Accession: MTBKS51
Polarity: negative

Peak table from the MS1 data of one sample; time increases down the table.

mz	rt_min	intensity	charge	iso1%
153.871	15.26	1.4e1	-	-
406.276	15.27	9.3e1	-	-
134.893	15.27	6.0e1	-	-
485.288	15.27	5.6e1	-	-
917.655	15.27	3.0e1	-	-
113.925	15.27	1.9e1	-	-
667.508	15.28	5.6e1	-	-
160.842	15.28	3.6e1	-	-
321.221	15.28	3.2e1	-	-
136.870	15.28	3.0e1	-	-
461.116	15.28	2.6e1	-	-
308.749	15.28	1.6e1	-	-
479.367	15.29	7.8e1	-	-
114.936	15.29	2.5e1	-	-
916.661	15.29	1.6e1	-	-
136.885	15.30	4.4e1	-	-
162.843	15.30	3.7e1	-	-
859.630	15.30	3.5e1	-	-
349.243	15.30	2.3e1	-	-
118.928	15.30	1.9e1	-	-
653.531	15.30	1.5e1	-	-
847.638	15.31	2.6e1	-	-
138.870	15.31	1.9e1	-	-
492.107	15.32	6.1e1	-	-
685.515	15.32	5.3e1	-	-
197.807	15.32	3.7e1	-	-
495.109	15.32	1.8e1	-	-
886.679	15.33	3.0e1	-	-
437.342	15.33	2.6e1	-	-
223.031	15.33	2.5e1	-	-
815.587	15.33	2.2e1	-	-
671.511	15.33	2.1e1	-	-
480.372	15.34	2.6e1	-	-
845.614	15.35	9.4e1	-	-
573.441	15.35	5.8e1	-	-
407.262	15.35	4.2e1	-	-
655.498	15.35	4.2e1	-	-
164.837	15.35	2.2e1	-	-
668.507	15.36	3.5e1	-	-
160.844	15.36	3.2e1	-	-
118.902	15.36	1.9e1	-	-
264.166	15.36	1.8e1	-	-
839.369	15.36	1.8e1	-	-
846.627	15.36	5.6e1	-	-
425.275	15.36	3.4e1	-	-
176.828	15.36	1.9e1	-	-
216.851	15.36	1.9e1	-	-
199.849	15.37	4.1e1	-	-
112.987	15.37	3.1e1	-	-
527.446	15.37	2.8e1	-	-
321.212	15.37	2.8e1	-	-
125.928	15.39	2.9e1	-	-
406.271	15.40	9.8e1	-	-
808.385	15.40	2.9e1	-	-
844.591	15.40	2.5e1	-	-
219.844	15.40	1.7e1	-	-
698.509	15.41	3.9e1	-	-
887.645	15.41	3.4e1	-	-
496.111	15.41	3.3e1	-	-
574.437	15.41	2.3e1	-	-
628.449	15.42	6.7e1	-	-
641.434	15.42	2.6e1	-	-
263.164	15.42	8.0e1	-	-
725.551	15.42	4.3e1	-	-
199.851	15.43	3.7e1	-	-
700.515	15.43	3.3e1	-	-
809.380	15.43	2.1e1	-	-
715.506	15.44	2.6e1	-	-
249.155	15.44	1.7e1	-	-
465.333	15.45	7.7e1	-	-
132.872	15.45	1.4e1	-	-
832.632	15.46	8.3e1	-	-
697.505	15.47	7.9e1	-	-
709.547	15.47	3.3e1	-	-
915.683	15.47	2.8e1	-	-
321.222	15.47	2.4e1	-	-
780.390	15.47	1.9e1	-	-
485.281	15.47	4.8e1	-	-
479.359	15.47	4.2e1	-	-
860.631	15.47	3.4e1	-	-
482.337	15.47	1.6e1	-	-
367.222	15.47	1.4e1	-	-
467.320	15.48	4.5e1	-	-
407.265	15.48	4.5e1	-	-
216.853	15.48	2.5e1	-	-
113.929	15.48	2.2e1	-	-
833.625	15.49	4.6e1	-	-
466.339	15.49	3.4e1	-	-
339.205	15.49	2.4e1	-	-
153.872	15.49	1.8e1	-	-
174.828	15.50	4.2e1	-	-
200.855	15.50	3.4e1	-	-
144.922	15.50	2.2e1	-	-
713.177	15.51	2.5e1	-	-
861.608	15.51	2.3e1	-	-
802.598	15.51	1.8e1	-	-
641.417	15.51	1.6e1	-	-
221.840	15.52	2.2e1	-	-
241.797	15.52	1.8e1	-	-
600.454	15.53	1.5e1	-	-
168.838	15.53	6.2e1	-	-
725.566	15.53	4.4e1	-	-
713.490	15.53	4.2e1	-	-
797.381	15.53	2.0e1	-	-
497.332	15.53	1.5e1	-	-
465.327	15.54	6.6e1	-	-
293.181	15.54	6.2e1	-	-
888.657	15.54	2.8e1	1	70
918.648	15.54	1.9e1	-	-
859.618	15.55	5.4e1	-	-
125.928	15.55	2.7e1	-	-
903.638	15.55	2.5e1	-	-
565.452	15.55	1.6e1	-	-
527.446	15.56	3.4e1	-	-
208.826	15.56	2.2e1	-	-
655.495	15.57	5.6e1	-	-
174.826	15.57	3.5e1	-	-
843.588	15.57	3.2e1	-	-
249.154	15.57	1.7e1	-	-
465.340	15.58	7.1e1	-	-
485.277	15.58	4.9e1	-	-
681.541	15.58	3.2e1	-	-
686.514	15.58	3.0e1	-	-
216.847	15.58	2.4e1	-	-
453.318	15.58	2.4e1	-	-
957.458	15.58	2.0e1	-	-
916.654	15.58	2.8e1	-	-
144.922	15.58	2.3e1	-	-
210.824	15.58	1.5e1	-	-
667.512	15.59	7.7e1	-	-
699.507	15.59	6.1e1	-	-
886.678	15.60	4.1e1	-	-
483.332	15.60	2.7e1	-	-
713.187	15.60	2.3e1	-	-
685.518	15.61	6.3e1	-	-
467.315	15.61	5.3e1	-	-
725.551	15.61	4.2e1	-	-
496.099	15.61	4.2e1	-	-
657.548	15.61	2.2e1	-	-
277.145	15.61	2.1e1	-	-
629.433	15.61	2.0e1	-	-
712.543	15.62	4.3e1	-	-
425.271	15.62	3.1e1	-	-
277.152	15.62	1.9e1	-	-
125.874	15.62	1.9e1	-	-
118.927	15.62	1.8e1	-	-
123.900	15.62	1.7e1	-	-
395.263	15.63	2.9e1	-	-
861.598	15.63	2.5e1	-	-
381.281	15.64	1.0e2	-	-
263.167	15.64	6.6e1	-	-
670.518	15.64	6.3e1	-	-
136.892	15.64	5.7e1	-	-
485.287	15.64	5.2e1	1	47
437.339	15.64	4.4e1	-	-
681.526	15.64	2.8e1	-	-
264.169	15.64	2.3e1	-	-
796.383	15.64	2.0e1	-	-
847.622	15.64	4.8e1	-	-
698.500	15.64	3.9e1	-	-
809.404	15.64	3.4e1	-	-
721.553	15.64	2.9e1	-	-
174.829	15.65	3.8e1	-	-
519.444	15.65	2.8e1	-	-
545.456	15.65	1.7e1	-	-
263.164	15.66	8.2e1	-	-
699.502	15.66	6.2e1	-	-
495.106	15.66	3.8e1	-	-
425.280	15.66	3.5e1	-	-
466.330	15.66	2.6e1	-	-
113.925	15.66	2.0e1	-	-
597.506	15.66	1.9e1	-	-
693.521	15.66	1.8e1	-	-
929.675	15.66	1.7e1	-	-
668.518	15.67	4.5e1	-	-
200.858	15.67	4.2e1	-	-
563.462	15.67	3.0e1	-	-
153.868	15.67	2.0e1	-	-
601.513	15.67	1.7e1	-	-
707.534	15.68	3.1e1	-	-
125.930	15.68	2.9e1	-	-
349.240	15.68	2.1e1	-	-
697.504	15.69	8.2e1	1	68
481.328	15.69	6.2e1	-	-
808.394	15.69	5.7e1	-	-
293.175	15.69	5.7e1	-	-
913.643	15.69	1.9e1	-	-
437.345	15.69	3.6e1	-	-
772.416	15.69	2.9e1	-	-
805.602	15.69	2.8e1	-	-
695.544	15.69	2.7e1	-	-
599.411	15.69	2.6e1	-	-
925.240	15.69	2.1e1	-	-
339.194	15.69	1.9e1	-	-
656.510	15.70	3.7e1	-	-
466.341	15.70	3.2e1	-	-
321.215	15.70	2.9e1	-	-
958.478	15.70	1.6e1	-	-
172.831	15.71	5.2e1	-	-
527.437	15.71	4.0e1	-	-
113.929	15.71	2.3e1	-	-
325.184	15.72	5.1e1	-	-
891.652	15.72	1.4e1	-	-
686.519	15.73	4.1e1	-	-
407.272	15.73	3.4e1	-	-
216.848	15.73	2.4e1	-	-
199.804	15.74	6.2e1	-	-
714.484	15.74	2.5e1	-	-
493.360	15.74	2.4e1	-	-
482.347	15.74	2.0e1	-	-
293.180	15.75	5.2e1	-	-
468.331	15.75	2.9e1	-	-
125.873	15.75	1.9e1	-	-
577.471	15.75	1.9e1	-	-
695.549	15.75	3.1e1	-	-
101.931	15.75	3.0e1	-	-
711.539	15.76	7.7e1	-	-
809.392	15.76	5.0e1	-	-
657.487	15.76	3.2e1	-	-
144.920	15.76	2.0e1	-	-
885.671	15.77	8.5e1	-	-
495.329	15.77	4.8e1	-	-
789.548	15.77	2.9e1	-	-
958.493	15.77	2.5e1	-	-
321.221	15.77	2.5e1	-	-
451.329	15.78	6.6e1	-	-
847.624	15.78	6.5e1	-	-
836.385	15.78	1.6e1	-	-
829.621	15.79	2.2e1	-	-
127.871	15.79	1.8e1	-	-
123.905	15.79	1.8e1	-	-
711.552	15.80	7.6e1	-	-
725.571	15.80	4.7e1	-	-
164.839	15.80	4.0e1	-	-
787.570	15.80	2.7e1	-	-
114.932	15.80	2.3e1	-	-
956.496	15.80	4.4e1	-	-
199.853	15.80	3.7e1	-	-
727.508	15.80	3.5e1	-	-
846.361	15.80	2.8e1	-	-
601.503	15.80	1.8e1	-	-
670.519	15.81	6.3e1	-	-
627.443	15.81	5.4e1	-	-
395.260	15.81	2.7e1	-	-
802.576	15.81	2.3e1	-	-
125.926	15.81	2.3e1	-	-
549.474	15.81	2.0e1	-	-
699.501	15.82	6.8e1	1	60
355.158	15.82	5.4e1	-	-
465.334	15.83	1.0e2	-	-
811.393	15.83	6.1e1	1	54
917.670	15.83	5.0e1	-	-
221.840	15.83	4.9e1	-	-
670.511	15.84	7.2e1	-	-
701.517	15.84	6.7e1	-	-
667.506	15.84	6.5e1	-	-
712.555	15.84	5.2e1	-	-
972.486	15.84	3.7e1	-	-
902.660	15.84	2.8e1	-	-
922.485	15.84	2.4e1	-	-
834.608	15.84	2.2e1	-	-
904.661	15.84	2.2e1	-	-
135.897	15.84	2.2e1	-	-
486.287	15.84	2.1e1	-	-
409.272	15.85	1.1e2	-	-
809.404	15.85	8.4e1	-	-
833.627	15.85	7.4e1	-	-
701.505	15.85	7.0e1	1	61
219.844	15.85	5.8e1	-	-
773.414	15.85	4.9e1	-	-
713.186	15.85	2.3e1	-	-
744.410	15.85	2.2e1	-	-
339.202	15.85	2.0e1	-	-
651.524	15.85	1.8e1	-	-
627.456	15.86	5.5e1	-	-
860.617	15.86	4.9e1	-	-
527.441	15.86	4.8e1	-	-
803.560	15.86	4.0e1	-	-
901.672	15.86	3.8e1	-	-
873.626	15.86	3.5e1	-	-
682.513	15.86	3.3e1	-	-
153.868	15.86	3.2e1	-	-
943.675	15.86	2.0e1	-	-
679.518	15.86	1.9e1	-	-
771.571	15.86	1.7e1	-	-
168.836	15.86	3.8e1	-	-
528.449	15.86	3.0e1	-	-
970.493	15.87	4.4e1	-	-
934.511	15.87	2.1e1	-	-
136.865	15.87	1.8e1	-	-
381.281	15.87	1.8e1	-	-
698.503	15.88	6.2e1	-	-
913.633	15.88	2.4e1	-	-
721.556	15.88	2.1e1	-	-
725.575	15.89	4.6e1	-	-
668.508	15.89	3.0e1	-	-
794.388	15.89	2.9e1	-	-
815.596	15.89	2.9e1	-	-
733.483	15.89	2.8e1	-	-
819.582	15.89	2.8e1	-	-
659.521	15.89	2.2e1	-	-
264.165	15.89	2.1e1	-	-
555.424	15.90	4.6e1	-	-
170.832	15.90	4.4e1	-	-
681.522	15.90	4.3e1	-	-
916.670	15.90	4.1e1	-	-
931.665	15.90	2.9e1	-	-
509.342	15.90	2.6e1	-	-
521.467	15.90	1.5e1	-	-
711.544	15.91	8.5e1	-	-
657.507	15.91	7.0e1	-	-
916.654	15.91	4.5e1	-	-
113.925	15.91	2.7e1	-	-
234.818	15.91	2.6e1	-	-
705.542	15.91	2.5e1	-	-
606.193	15.91	2.1e1	-	-
114.931	15.91	2.0e1	-	-
970.473	15.91	3.3e1	-	-
702.521	15.91	3.2e1	-	-
806.399	15.91	2.9e1	-	-
691.529	15.91	2.3e1	-	-
771.422	15.91	2.0e1	-	-
241.794	15.91	1.9e1	-	-
127.869	15.91	1.9e1	-	-
199.805	15.92	9.1e1	-	-
585.423	15.92	2.3e1	-	-
729.528	15.92	2.2e1	-	-
201.809	15.92	1.7e1	-	-
451.326	15.93	6.8e1	-	-
485.291	15.93	5.7e1	-	-
859.621	15.94	8.0e1	-	-
117.925	15.94	5.0e1	-	-
453.335	15.95	1.0e2	1	35
466.333	15.95	4.3e1	-	-
687.506	15.95	3.5e1	-	-
496.108	15.95	3.4e1	-	-
125.926	15.95	3.2e1	-	-
744.400	15.95	3.1e1	-	-
567.234	15.95	2.8e1	-	-
451.338	15.96	8.7e1	-	-
972.488	15.96	4.3e1	-	-
561.514	15.96	3.1e1	-	-
852.399	15.96	2.4e1	-	-
493.121	15.96	1.8e1	-	-
453.341	15.97	9.1e1	-	-
833.621	15.97	7.2e1	-	-
325.183	15.97	5.2e1	-	-
860.630	15.97	4.8e1	-	-
903.648	15.97	4.7e1	-	-
221.844	15.97	4.4e1	-	-
101.931	15.97	3.0e1	-	-
829.629	15.97	2.5e1	-	-
299.263	15.97	1.9e1	-	-
486.290	15.97	1.9e1	-	-
594.171	15.97	1.8e1	-	-
711.530	15.97	9.2e1	-	-
782.387	15.97	6.5e1	-	-
958.501	15.97	2.6e1	-	-
144.921	15.97	2.6e1	-	-
784.404	15.97	2.1e1	-	-
299.256	15.97	1.6e1	-	-
887.665	15.98	7.6e1	-	-
263.167	15.98	7.4e1	1	29
527.442	15.98	4.9e1	-	-
293.180	15.98	4.2e1	-	-
608.206	15.98	3.0e1	-	-
973.489	15.98	2.6e1	-	-
929.659	15.98	2.1e1	-	-
653.502	15.98	2.1e1	-	-
917.656	15.99	5.6e1	-	-
700.497	15.99	4.3e1	-	-
134.862	15.99	3.3e1	-	-
816.609	15.99	2.7e1	-	-
703.505	15.99	2.6e1	-	-
795.606	15.99	1.9e1	-	-
772.420	16.00	8.4e1	-	-
873.623	16.00	3.3e1	-	-
700.518	16.01	5.3e1	-	-
774.425	16.01	5.0e1	-	-
741.500	16.01	4.4e1	-	-
321.211	16.01	2.7e1	-	-
865.606	16.01	2.5e1	-	-
869.592	16.02	2.3e1	-	-
249.151	16.02	2.0e1	-	-
141.865	16.02	1.7e1	-	-
199.852	16.02	3.6e1	-	-
919.677	16.02	2.9e1	-	-
234.817	16.02	2.3e1	-	-
806.372	16.02	1.8e1	-	-
699.514	16.03	9.2e1	-	-
657.515	16.03	8.2e1	-	-
686.510	16.03	7.9e1	-	-
153.867	16.03	2.8e1	-	-
943.664	16.03	2.0e1	-	-
670.524	16.04	5.8e1	-	-
200.853	16.04	4.9e1	-	-
543.449	16.04	3.0e1	-	-
903.657	16.04	2.9e1	-	-
533.480	16.04	1.9e1	-	-
711.542	16.05	8.3e1	1	50
